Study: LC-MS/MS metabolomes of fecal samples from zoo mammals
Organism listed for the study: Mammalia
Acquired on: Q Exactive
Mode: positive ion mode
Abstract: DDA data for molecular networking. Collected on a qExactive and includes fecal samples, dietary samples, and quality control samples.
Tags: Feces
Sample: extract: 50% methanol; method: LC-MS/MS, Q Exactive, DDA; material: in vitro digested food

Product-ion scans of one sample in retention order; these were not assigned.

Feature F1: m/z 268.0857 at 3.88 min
245.0693 100
263.0800 63
227.0590 34
268.0852 15
250.0760 11
245.0450 5
211.1432 4

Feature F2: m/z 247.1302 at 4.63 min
247.1314 100
201.0437 20
109.1013 20
119.0856 19
131.0859 18
67.0544 17
86.0964 17
107.0855 17
224.9599 16
161.0128 16
230.0850 14
137.0600 13
88.0759 13
100.8586 12

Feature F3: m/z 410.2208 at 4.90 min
369.1945 100
387.2049 67
269.1057 31
351.1839 29
410.2206 17
333.1735 13
287.1162 9
229.0747 8
247.0853 5
292.1216 5
370.1980 5
251.0950 5
241.1109 4
374.1992 4

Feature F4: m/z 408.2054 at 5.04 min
367.1786 100
385.1893 57
353.2465 20
349.1671 19
408.2030 13
269.1052 11
229.0742 10
247.0853 9
331.1577 8
255.0905 7
273.1006 7
354.2501 7
86.0967 6
386.1890 4

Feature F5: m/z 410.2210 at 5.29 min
369.1950 100
387.2051 98
229.0742 59
351.1844 33
247.0851 31
199.1071 9
333.1731 7
257.0685 6
252.0894 6
285.1008 6
368.3794 6
70.0651 5
133.1155 5

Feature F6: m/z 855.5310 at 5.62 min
465.2523 100
447.2456 83
488.2682 14
466.2555 10
483.2620 7
448.2492 7
855.5335 3

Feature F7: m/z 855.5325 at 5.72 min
447.2461 100
465.2525 97
488.2679 19
466.2557 9
483.2630 8
448.2497 7
355.2624 6

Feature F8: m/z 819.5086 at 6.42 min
447.2413 100
429.2312 60
470.2559 15
465.2526 13
448.2432 10
430.2329 6
411.2216 3
355.2615 3

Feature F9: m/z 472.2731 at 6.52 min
449.2570 100
431.2457 35
472.2722 17
413.2362 7
450.2580 6
467.2657 6
80.9481 3

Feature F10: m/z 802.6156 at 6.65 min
357.2783 100
355.2622 15
339.2680 14
358.2823 8
356.2657 8
215.1795 5
321.2559 4
195.1380 4
221.1538 3

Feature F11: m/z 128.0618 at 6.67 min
128.0620 100
82.0651 15
55.0546 1
100.0755 1
110.0607 1

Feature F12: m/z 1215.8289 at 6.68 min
823.5386 100
449.2570 56
431.2464 21
824.5419 15
467.2679 13
472.2731 11
450.2602 4

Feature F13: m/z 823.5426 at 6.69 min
449.2571 100
431.2516 38
467.2676 19
472.2728 13
450.2611 10
413.2394 4
415.2836 4
490.2850 4
823.5361 3
432.2528 3

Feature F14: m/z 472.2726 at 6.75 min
449.2568 100
431.2448 45
467.2681 20
413.2352 19
80.9478 18
472.2687 13
450.2560 7
395.2266 4
436.2526 3

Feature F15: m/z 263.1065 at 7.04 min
217.0746 100
199.0641 69
222.0796 17
221.1153 12
240.0897 12
175.0281 6

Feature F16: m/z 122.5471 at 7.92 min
88.0232 100
79.0179 82
82.0651 69
56.9651 53

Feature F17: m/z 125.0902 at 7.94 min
125.0906 100
83.0604 32
107.0605 9
84.0444 7

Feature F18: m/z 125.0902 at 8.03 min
125.0906 100
83.0604 37
107.0605 7
84.0445 5
84.0636 3

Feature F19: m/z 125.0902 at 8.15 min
125.0906 100
83.0604 32
107.0603 6
84.0639 4

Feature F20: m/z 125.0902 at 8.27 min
125.0906 100
83.0604 31
107.0604 5

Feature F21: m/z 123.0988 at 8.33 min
82.0651 100
83.0604 36

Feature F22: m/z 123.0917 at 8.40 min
123.0916 100
82.0653 2

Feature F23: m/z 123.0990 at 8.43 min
82.0651 100

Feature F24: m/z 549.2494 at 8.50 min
549.2498 100
521.2536 43
476.2184 7
233.0454 5
475.2180 5

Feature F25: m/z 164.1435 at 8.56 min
123.0917 100
164.1434 55
124.0869 11
122.0964 4
124.0953 4

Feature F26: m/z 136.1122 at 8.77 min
136.1121 100
121.0887 4

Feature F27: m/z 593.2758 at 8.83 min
593.2757 100
533.2530 44
534.2534 8
233.8618 5
485.9933 5
207.1003 5
249.8544 5

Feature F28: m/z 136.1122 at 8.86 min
136.1121 100
121.0883 3

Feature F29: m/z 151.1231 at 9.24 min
151.1226 100
111.0200 10
88.0040 4
97.0092 3
122.0843 2
116.0625 2
71.0427 1

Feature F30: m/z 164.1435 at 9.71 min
123.0916 100
164.1434 62
124.0952 5

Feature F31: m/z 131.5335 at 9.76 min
97.0095 100
88.0042 80
111.0202 47
115.9641 28
89.0020 21
86.0965 19
106.0148 10
100.0136 10
98.0071 9
87.0042 9
78.9989 8
112.0181 5
93.9808 5
55.0227 4

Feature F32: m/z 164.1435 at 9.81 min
123.0916 100
164.1434 85
124.0953 5

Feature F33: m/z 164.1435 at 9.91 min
123.0916 100
164.1435 93
124.0953 6

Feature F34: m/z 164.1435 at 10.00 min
164.1434 100
123.0916 89
124.0949 4

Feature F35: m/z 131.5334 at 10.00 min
88.0042 100
97.0095 73
111.0199 30
115.9643 23
87.0043 22
98.0075 21
89.0022 18
86.0964 6
78.9992 6
100.0139 5
96.0098 4
73.9709 4
51.0601 4

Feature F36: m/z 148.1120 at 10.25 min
123.9644 100
148.1120 35
64.9274 18
105.9537 8
124.9681 7

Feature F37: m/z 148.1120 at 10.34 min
123.9644 100
148.1121 95
64.9275 16
124.9681 8
105.9538 6

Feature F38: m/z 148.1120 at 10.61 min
123.9644 100
148.1121 48
64.9275 16
105.9538 8
124.9677 7

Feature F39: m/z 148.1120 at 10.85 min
123.9644 100
148.1120 50
64.9274 19
124.9681 7
105.9536 7

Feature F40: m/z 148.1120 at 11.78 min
123.9643 100
148.1120 32
64.9274 21
124.9681 8
105.9537 8

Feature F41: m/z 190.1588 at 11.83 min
190.1588 100
149.9311 12
108.9044 11
150.1273 9
106.9045 3
61.9913 1

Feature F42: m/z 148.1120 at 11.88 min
123.9643 100
148.1120 85
64.9274 18
105.9537 7
124.9681 7
108.0807 7

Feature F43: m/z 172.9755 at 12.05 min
100.0243 100
117.9696 36
116.9719 34
118.0349 31
123.0403 30
82.0138 17
140.9853 17
149.9598 14
141.0508 14
139.9878 13
148.9781 11
172.9754 10
118.9670 10
130.9664 7

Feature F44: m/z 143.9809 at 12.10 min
79.0178 100
88.0231 84
121.9661 27
56.9651 18
70.0126 14
97.0284 5
120.9648 4
62.9293 4
102.0338 3

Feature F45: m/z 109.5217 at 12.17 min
87.0040 100
96.0093 29
98.0136 7
86.0063 6
77.9987 4
74.9976 4

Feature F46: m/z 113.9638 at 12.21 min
91.0011 100
71.0292 93
80.0344 44
91.9995 19
100.0064 14
94.0451 9
81.9957 6
72.9372 5
100.0245 4
62.0238 4

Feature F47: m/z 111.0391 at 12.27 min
87.0041 100
96.0092 21
97.0095 20
88.0042 18
70.0401 9
98.0072 3
100.0110 3

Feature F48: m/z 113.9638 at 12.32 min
71.0292 100
91.0011 79
80.0344 41
72.9372 14
91.9995 13
100.0063 9
94.0451 8
81.9959 5
100.0244 5
90.9478 4
69.0336 4
62.0240 4
113.9638 3

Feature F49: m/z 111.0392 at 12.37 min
87.0041 100
96.0094 24
97.0095 15
88.0040 12
70.0401 6
72.9371 6
77.9989 5
98.0071 4
99.0138 4

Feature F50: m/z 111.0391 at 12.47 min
87.0040 100
96.0093 27
97.0096 10
88.0042 8
70.0402 5
77.9987 5
72.9371 5
99.0132 4
88.0231 3

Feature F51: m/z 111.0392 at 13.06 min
87.0041 100
96.0093 26
97.0095 7
88.0040 5
72.9371 5
77.9986 4
70.0401 3
70.9419 3
70.9579 3

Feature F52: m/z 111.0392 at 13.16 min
87.0041 100
96.0093 25
88.0041 9
97.0094 9
72.9372 6
70.9418 5
88.0231 4
77.9987 4
56.9651 4
70.9579 4
90.9477 3

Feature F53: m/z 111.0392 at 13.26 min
87.0041 100
96.0093 26
97.0096 11
88.0041 10
56.9651 7
88.0231 6
70.9418 5
72.9372 5
77.9987 5
70.9580 5

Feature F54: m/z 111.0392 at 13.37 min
87.0041 100
96.0093 25
97.0095 16
88.0042 11
88.0232 10
56.9652 10
70.9419 8
70.9580 7
72.9372 6
97.0284 5
79.0179 4
60.0447 4
89.0020 3
98.0074 3

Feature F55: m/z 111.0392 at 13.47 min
87.0041 100
96.0093 23
97.0096 22
88.0042 16
56.9651 15
88.0232 14
70.9419 9
97.0284 6
70.9580 6
72.9371 5
79.0178 4
98.0073 4
60.0447 4
77.9986 4

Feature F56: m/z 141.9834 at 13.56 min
118.9674 100
120.0236 85
100.0244 26
60.9580 24
113.9638 22
141.9833 17
59.9305 15
97.0076 13
72.9372 11
118.0350 10
131.9741 8
116.9720 6
56.9426 6
58.9610 6

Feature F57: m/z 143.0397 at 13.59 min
120.0236 100
84.9597 69
118.9674 23
60.9580 20
97.0076 16
102.9703 13
102.0129 7
79.0179 6
120.9649 6
125.9865 5
88.0232 5
102.0217 4
78.9970 4
125.0231 4

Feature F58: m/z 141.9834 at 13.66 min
118.9674 100
120.0236 66
100.0243 25
113.9637 23
141.9834 15
59.9305 15
60.9580 11
72.9372 10
97.0076 10
118.0350 10
131.9742 7
116.9721 7
100.9569 6
90.9477 6

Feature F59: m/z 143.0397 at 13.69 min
120.0236 100
84.9597 96
118.9674 30
102.9703 20
97.0076 18
60.9580 17
120.9650 7
125.9862 6
102.0129 6
120.9805 5
102.0219 5
113.9636 5
59.9306 5
125.0235 4

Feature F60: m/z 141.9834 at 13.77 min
118.9674 100
120.0236 50
100.0244 23
113.9637 21
141.9834 17
59.9305 15
72.9372 10
118.0349 9
131.9743 9
116.9720 8
97.0077 7
60.9579 7
90.9478 6
100.9569 5

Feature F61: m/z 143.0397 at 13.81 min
84.9597 100
120.0236 76
118.9674 23
79.0178 21
88.0232 20
102.9702 18
97.0076 11
60.9580 9
120.9651 6
113.9638 6
125.9861 6
120.9807 5
59.9305 5
102.0131 4

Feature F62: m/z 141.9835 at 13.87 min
118.9675 100
120.0237 62
113.9637 37
100.0244 34
131.9743 16
141.9835 15
72.9372 15
59.9305 15
118.0349 12
90.9478 9
97.0076 9
56.9426 9
116.9722 8
101.0250 7

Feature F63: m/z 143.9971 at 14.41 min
84.9597 100
102.9703 19
99.0440 15
125.9862 6
120.9808 6
143.9969 4
127.0390 4
120.0236 4
71.0493 4
121.9662 4
126.9553 3
122.0192 3

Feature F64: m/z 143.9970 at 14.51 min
84.9597 100
102.9702 19
99.0440 15
120.9808 6
125.9861 6
71.0492 5
143.9968 4
120.0237 4
127.0389 4
122.0194 4
126.9556 4
121.9662 3

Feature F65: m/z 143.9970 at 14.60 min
84.9597 100
102.9703 19
99.0441 14
120.9808 6
125.9863 5
143.9968 4
120.0237 4
127.0389 4
71.0493 4
126.9556 4
122.0192 3

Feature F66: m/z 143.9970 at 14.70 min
84.9597 100
102.9703 19
99.0440 15
125.9862 6
120.9808 5
143.9967 5
120.0236 4
71.0493 4
127.0387 4
122.0193 4
121.9661 3
126.9555 3

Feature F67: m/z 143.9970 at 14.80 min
84.9597 100
102.9702 18
99.0440 13
125.9862 6
120.9808 5
120.0236 4
143.9967 4
127.0390 4
71.0492 4
122.0193 3
126.9554 3
121.9662 3

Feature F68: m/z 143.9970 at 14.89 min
84.9597 100
102.9702 20
99.0440 14
125.9862 7
120.9808 5
120.0237 4
143.9967 4
127.0390 4
71.0492 4
122.0194 3

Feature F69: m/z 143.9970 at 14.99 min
84.9597 100
102.9702 18
99.0440 13
125.9863 6
120.9809 6
143.9968 4
71.0492 4
120.0236 4
127.0388 3
122.0192 3
126.9554 3
